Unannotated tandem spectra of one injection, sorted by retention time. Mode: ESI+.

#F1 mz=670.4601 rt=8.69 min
[670.457, 100], [311.262, 26], [184.072, 5], [667.422, 4], [266.290, 4]

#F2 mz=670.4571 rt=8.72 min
[670.455, 100], [311.260, 22]

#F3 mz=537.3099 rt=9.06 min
[537.311, 100], [534.317, 8], [534.384, 7], [535.321, 3]

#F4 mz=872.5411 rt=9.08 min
[804.550, 100], [805.554, 46], [745.475, 36], [621.488, 30], [746.482, 19], [146.983, 16], [622.490, 13], [806.557, 11], [184.076, 10], [86.097, 5], [747.473, 4], [313.276, 4], [869.545, 4], [870.554, 3], [599.503, 3], [805.449, 3], [623.495, 3], [621.412, 2]

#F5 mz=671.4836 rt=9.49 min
[671.485, 100], [335.217, 5], [669.460, 4], [391.244, 4], [668.775, 3], [669.088, 2], [336.219, 2]

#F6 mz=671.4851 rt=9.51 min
[671.487, 100], [669.466, 12], [335.221, 6], [391.244, 5], [668.773, 4], [337.271, 3], [319.231, 3], [333.204, 3]

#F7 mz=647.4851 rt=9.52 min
[647.485, 100], [644.458, 29], [645.472, 20], [335.223, 6], [391.242, 5], [645.373, 4], [226.953, 3], [624.753, 3]

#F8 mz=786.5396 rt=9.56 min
[184.074, 100], [786.543, 11], [185.077, 10], [649.517, 9], [784.581, 7], [164.008, 7], [783.568, 6], [747.492, 5], [146.982, 4], [627.537, 4], [650.521, 3], [782.560, 2]

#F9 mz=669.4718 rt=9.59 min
[669.469, 100], [629.375, 17], [335.218, 9], [630.366, 6], [333.207, 6], [227.129, 5], [375.245, 5]

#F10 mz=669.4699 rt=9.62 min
[669.471, 100], [333.205, 11], [226.949, 4], [630.390, 4], [389.229, 4]

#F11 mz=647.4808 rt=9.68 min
[647.487, 100], [644.433, 21], [644.765, 18], [644.100, 13], [645.094, 12], [335.222, 9], [645.478, 9], [164.920, 7], [645.369, 6], [644.362, 5], [226.953, 3]

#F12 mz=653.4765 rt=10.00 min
[653.474, 100], [317.212, 13], [373.241, 7], [226.954, 7], [650.457, 5], [650.111, 5]

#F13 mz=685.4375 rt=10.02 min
[685.436, 100], [184.073, 5], [226.952, 5], [683.124, 5], [683.456, 4], [682.798, 4], [683.803, 2], [216.920, 2]

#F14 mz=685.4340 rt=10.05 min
[685.435, 100], [683.126, 9], [184.073, 7], [683.452, 5], [682.799, 4], [226.951, 2]

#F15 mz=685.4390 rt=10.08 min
[685.436, 100], [683.130, 13], [683.458, 9], [682.795, 8], [184.078, 4], [683.785, 2], [226.952, 2]

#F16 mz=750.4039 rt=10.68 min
[709.379, 100], [711.382, 53], [710.382, 49], [712.383, 19], [713.387, 4], [361.273, 3], [226.952, 3], [709.246, 2], [693.353, 2]

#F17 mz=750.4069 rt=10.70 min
[709.381, 100], [711.380, 56], [710.384, 50], [712.384, 17], [713.384, 3], [226.951, 3]

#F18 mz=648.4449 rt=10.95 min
[648.445, 100], [158.964, 34], [226.955, 27], [242.928, 16], [243.944, 13], [147.119, 8], [129.988, 8], [226.910, 6], [441.293, 6]

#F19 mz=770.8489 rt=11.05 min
[226.952, 100], [362.925, 21], [158.965, 19], [430.916, 14], [294.940, 8], [90.978, 7], [727.468, 6], [164.011, 6], [265.965, 4], [227.956, 4], [120.966, 4], [627.532, 4], [626.530, 4], [401.940, 3], [498.902, 3], [129.985, 3]

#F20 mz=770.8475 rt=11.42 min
[226.953, 100], [362.927, 26], [158.964, 15], [430.916, 14], [90.978, 6], [265.965, 5], [227.954, 5], [129.987, 4], [294.939, 4], [727.462, 3], [728.467, 2], [341.309, 2], [627.533, 2]

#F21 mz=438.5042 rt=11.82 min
[438.503, 100], [129.988, 12]

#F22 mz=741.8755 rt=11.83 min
[226.952, 100], [265.963, 93], [158.967, 29], [129.988, 22], [362.926, 18], [401.940, 16], [294.945, 13], [197.978, 12], [266.971, 10], [90.977, 8], [333.943, 7], [604.536, 6], [402.934, 5], [603.539, 5], [599.503, 5]

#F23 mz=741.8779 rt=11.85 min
[265.965, 100], [226.953, 75], [129.988, 27], [158.966, 26], [401.937, 17], [362.928, 12], [197.978, 11], [266.964, 7], [599.502, 7], [469.916, 7], [90.978, 6], [265.929, 5], [333.945, 5], [721.166, 5]

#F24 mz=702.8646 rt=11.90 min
[226.952, 100], [158.965, 29], [362.927, 12], [90.977, 8], [430.915, 8], [294.939, 6], [265.964, 6], [339.292, 5], [227.955, 4]

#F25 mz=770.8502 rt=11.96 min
[226.953, 100], [362.928, 26], [158.965, 15], [430.915, 15], [265.965, 8], [294.941, 8], [227.956, 4], [90.976, 4], [498.905, 3], [363.930, 2]

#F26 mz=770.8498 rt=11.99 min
[226.953, 100], [362.929, 21], [430.916, 17], [158.966, 16], [227.959, 9], [294.942, 6], [265.964, 4], [90.979, 3], [164.007, 3], [129.990, 3], [498.896, 2]

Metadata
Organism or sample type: Mus musculus
Mass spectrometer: impact
Preparation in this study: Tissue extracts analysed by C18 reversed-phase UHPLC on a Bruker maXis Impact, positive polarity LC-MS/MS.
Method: C18 RP-UHPLC positive maXis Impact
Treatment: Trichomonas colonization
Material: cervix
Keywords: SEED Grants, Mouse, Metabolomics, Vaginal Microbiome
